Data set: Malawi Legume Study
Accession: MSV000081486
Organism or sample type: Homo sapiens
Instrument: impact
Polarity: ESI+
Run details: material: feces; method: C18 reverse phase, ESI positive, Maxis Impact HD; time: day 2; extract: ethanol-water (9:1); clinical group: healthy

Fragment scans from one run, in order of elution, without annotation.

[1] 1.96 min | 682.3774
169.0974	7
186.0734	6
204.0895	10
327.9541	5
337.1022	49
338.1112	11
365.1364	100
366.1380	24
466.2635	6
682.3773	21

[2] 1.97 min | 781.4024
187.1069	100
337.1054	48
553.3030	57
554.3083	69
561.0317	39
665.3401	37
695.5964	37
702.9408	34
705.9810	35
767.6292	39

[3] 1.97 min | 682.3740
169.0973	8
217.1193	7
266.1461	7
337.1046	37
338.1087	10
365.1341	100
366.1394	22
466.2617	7
612.3556	6
682.3774	18

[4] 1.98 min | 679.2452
141.1038	10
337.1020	42
338.1071	21
365.1356	100
366.1380	21
367.0808	5
466.2718	4

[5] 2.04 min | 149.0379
105.0342	100
122.0240	5

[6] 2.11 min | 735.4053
141.1038	22
169.0987	21
266.1472	26
274.1419	28
294.1755	11
337.1072	11
365.2251	12
371.1937	68
372.1922	15
735.4010	100

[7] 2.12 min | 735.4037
141.1024	8
169.0951	20
195.1136	7
266.1457	12
274.1458	11
371.1940	53
372.1912	14
462.2672	6
664.3809	6
735.4014	100

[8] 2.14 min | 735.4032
141.1022	22
169.0960	20
199.1049	12
266.1451	26
274.1359	22
365.2197	16
371.1912	100
372.2013	14
664.3777	17
735.4079	83

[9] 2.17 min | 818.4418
127.0834	10
155.0792	25
195.1104	14
252.1331	22
274.1364	14
371.1927	69
372.1911	10
420.2638	12
664.3629	18
818.4436	100

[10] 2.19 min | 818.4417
155.0789	23
186.0763	12
252.1310	16
274.1364	18
294.1793	16
351.2034	15
371.1937	79
420.2611	12
448.2578	12
818.4390	100

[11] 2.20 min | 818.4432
155.0812	15
274.1424	15
349.1859	18
371.1928	61
448.2519	8
449.2581	14
664.3729	11
665.3727	9
709.7012	7
818.4423	100

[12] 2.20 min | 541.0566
156.0109	66
271.0315	100
272.0237	15
273.0327	23
285.0645	13
292.9640	7
373.9731	8
383.0034	8
460.1519	8
477.0686	8

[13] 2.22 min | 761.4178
171.1155	10
176.0411	9
252.1323	17
266.1855	17
314.1731	28
315.1788	13
420.2700	18
445.2290	22
448.2678	16
761.4290	100

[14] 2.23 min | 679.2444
204.0858	5
266.1518	5
337.1040	29
338.1089	7
365.1360	100
366.1364	20

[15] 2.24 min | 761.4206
127.0850	15
155.0791	29
217.1157	31
252.1357	27
314.1713	100
337.1017	28
421.2659	13
448.2599	20
607.3412	19
761.4224	87

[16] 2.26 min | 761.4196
140.0691	21
155.0809	29
204.0862	21
217.1188	17
314.1690	72
315.1717	17
349.1841	14
445.2276	12
448.2600	14
761.4205	100

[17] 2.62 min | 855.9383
171.1105	15
204.0961	12
217.1151	14
274.1367	21
294.1781	21
365.2240	27
371.1906	100
505.1476	12
531.2440	12
622.0286	14

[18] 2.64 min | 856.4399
204.0909	18
217.1129	17
266.1466	12
274.1375	17
314.1737	23
365.2150	11
371.1924	100
372.2026	18
664.3652	11
683.2996	14

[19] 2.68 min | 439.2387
119.0472	31
147.0444	70
204.1007	100
206.1077	21
274.1954	21
275.1738	44
292.2045	78
293.2036	36
437.1877	18
439.2404	68

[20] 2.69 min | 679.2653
337.1013	46
338.1074	5
365.1364	100
366.1350	17

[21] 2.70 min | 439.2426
147.0445	87
148.0475	13
201.0546	14
204.0999	55
221.1279	16
275.1764	30
292.2028	100
293.2033	20
364.0808	12
439.2430	69

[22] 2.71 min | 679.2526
337.1036	67
338.1105	12
365.1368	100
366.1379	27
367.1356	10
495.1705	4

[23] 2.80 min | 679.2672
337.0307	8
337.1033	52
338.1063	7
365.0534	4
365.1351	100
366.1353	22
466.9255	5

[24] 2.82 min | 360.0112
105.0303	10
122.0342	12
132.1079	10
163.0400	19
163.0729	100
170.0670	10
214.9812	10
230.0658	11
256.9220	10
307.0703	11

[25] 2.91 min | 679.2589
75.0440	6
337.1028	55
338.1126	14
339.1128	4
365.1347	100
366.1395	22
367.1444	4

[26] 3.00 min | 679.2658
213.1202	5
337.1073	33
338.1067	11
339.1127	5
365.1340	100
366.1373	21
413.9185	6
542.1068	4

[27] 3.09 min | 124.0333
84.9626	26
124.0354	100

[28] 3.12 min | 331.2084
105.0334	7
149.0589	100
150.0629	7
329.1950	8
331.2084	80

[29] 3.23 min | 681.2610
225.0400	5
337.1042	82
338.1096	14
343.8450	4
365.1352	100
365.2221	4
366.1376	24
519.5255	4
609.0129	6
654.8976	5

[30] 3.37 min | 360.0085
131.0747	11
139.0568	10
163.0759	100
164.0774	17
180.9819	8
181.0022	8
261.1052	9
298.0663	12
320.8919	8
350.1446	12

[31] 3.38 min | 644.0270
86.0958	51
228.9857	49
282.0845	58
329.0880	47
344.0228	53
349.1224	51
391.0865	100
424.0508	54
468.9030	47
624.2820	53

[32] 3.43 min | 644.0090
274.1082	10
281.1412	10
331.0670	12
353.2285	11
367.9316	11
387.9374	12
441.9552	12
506.8928	11
535.3449	10
644.0093	100

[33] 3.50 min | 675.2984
243.0986	8
337.1040	75
344.9847	9
365.1370	100
366.1337	13
409.0496	10
547.1854	9
661.0184	9
673.3702	10
675.3051	19

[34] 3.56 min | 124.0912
79.0560	38
84.9588	41
96.0356	59
99.9476	36
102.9720	100

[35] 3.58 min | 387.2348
93.0719	17
105.0328	16
117.9196	22
205.0091	18
219.9951	16
253.0935	18
350.1757	16
353.2665	24
377.0011	17
387.2326	100

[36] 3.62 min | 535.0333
188.0714	17
201.9633	13
300.9920	5
302.9881	36
303.9843	7
319.9908	9
337.1040	6
348.9758	18
533.0447	10
535.0320	100

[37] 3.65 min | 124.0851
79.0545	7
83.0529	9
84.0579	10
84.9611	6
97.0638	7
107.0577	6
108.9556	6
124.0876	100

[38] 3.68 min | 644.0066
149.0576	15
166.0862	9
206.0783	8
238.9769	8
328.1272	12
363.3962	14
437.1298	9
445.2103	8
507.5211	9
644.0099	100

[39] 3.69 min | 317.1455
105.0339	11
149.0598	100
150.0630	21
299.1404	10

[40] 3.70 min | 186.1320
75.0290	10
99.0641	10
116.9975	11
127.0931	12
135.0095	9
142.0846	12
163.1125	100
164.1134	10
179.0092	10
180.0191	14

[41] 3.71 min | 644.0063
294.0542	9
330.1813	15
337.1011	11
461.9929	8
549.1230	9
553.7769	14
567.1082	8
584.6008	9
641.5057	10
644.0139	100

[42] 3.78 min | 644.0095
149.0629	20
197.1165	9
198.9050	9
204.0939	10
213.0145	9
337.1097	11
527.6182	10
555.0432	12
578.3872	11
644.0093	100

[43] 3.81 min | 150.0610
89.0634	23
105.0343	100
106.0369	33
107.0151	19
107.0792	14
119.0288	22
128.0222	20
137.0238	17
146.0203	22
150.0631	81

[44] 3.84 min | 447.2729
177.0157	11
197.0152	11
242.0166	15
265.1646	10
285.0605	18
330.8028	12
348.0811	11
445.2394	26
445.2766	12
447.2757	100

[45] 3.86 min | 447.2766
133.0998	76
154.9840	66
201.1542	66
208.9403	63
218.1154	68
247.0335	78
291.0988	83
378.1799	61
409.0800	100
425.0601	71

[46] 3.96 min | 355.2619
85.0635	9
137.0984	9
159.1174	15
181.0478	10
211.1446	9
319.2436	11
321.1365	13
332.2177	10
337.2462	12
355.2672	100

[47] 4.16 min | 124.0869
95.0827	8
124.0851	100

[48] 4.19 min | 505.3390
149.0615	15
163.0634	9
190.9711	9
222.0353	9
229.0355	8
311.0989	10
426.5209	11
453.2535	9
485.2809	13
505.3354	100

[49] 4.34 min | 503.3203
109.1040	8
298.1327	9
324.9714	7
337.1182	9
350.2818	8
373.8935	13
500.2008	10
501.2353	9
501.3504	11
503.3204	100

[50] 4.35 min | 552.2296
396.2261	13
413.2330	56
414.2443	14
431.2433	22
432.2538	18
493.1934	38
494.1992	16
511.2035	40
529.2145	100
530.2111	18

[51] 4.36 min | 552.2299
395.2317	18
413.2364	44
431.2513	13
493.1914	20
494.1951	10
511.2001	27
513.2087	8
529.2139	100
530.2163	23
531.2117	18

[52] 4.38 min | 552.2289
413.2354	58
414.2368	17
431.2451	22
493.1959	18
494.1951	15
511.2051	57
512.2030	14
529.2180	100
530.2194	36
531.2094	12

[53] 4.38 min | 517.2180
142.9389	100
357.2843	27
368.1342	12
387.2814	11
409.0781	11
421.0552	12
458.0342	11
476.5016	11
515.2522	14
517.2203	99

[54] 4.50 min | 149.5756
105.0340	100
106.0281	9
106.0452	8
120.9886	8
121.0197	8
126.9741	7
140.0392	12

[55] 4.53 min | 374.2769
199.1463	5
213.1633	7
239.1791	10
245.1541	6
254.2011	5
337.2523	8
355.2629	100
356.2669	28
357.2691	5
374.2757	8

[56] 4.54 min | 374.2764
145.1015	6
159.1148	5
213.1632	10
239.1768	11
245.1546	10
254.2026	7
337.2489	7
355.2632	100
356.2646	24
374.2782	7

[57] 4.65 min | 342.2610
77.0077	8
85.0278	45
105.0325	32
141.0935	8
163.0746	100
240.2333	24
276.7776	8
283.1947	14
322.0668	14
342.2622	84

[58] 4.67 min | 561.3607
176.9765	8
315.9251	10
342.1089	8
363.0914	9
411.0138	8
474.1861	8
501.4455	9
503.6527	9
518.9963	12
561.3580	100

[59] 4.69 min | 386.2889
85.0253	17
124.9543	9
144.1011	7
165.1643	14
198.0146	8
259.0439	8
350.1419	9
374.0063	8
384.2788	22
386.2863	100

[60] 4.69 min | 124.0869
79.0557	6
124.0868	100
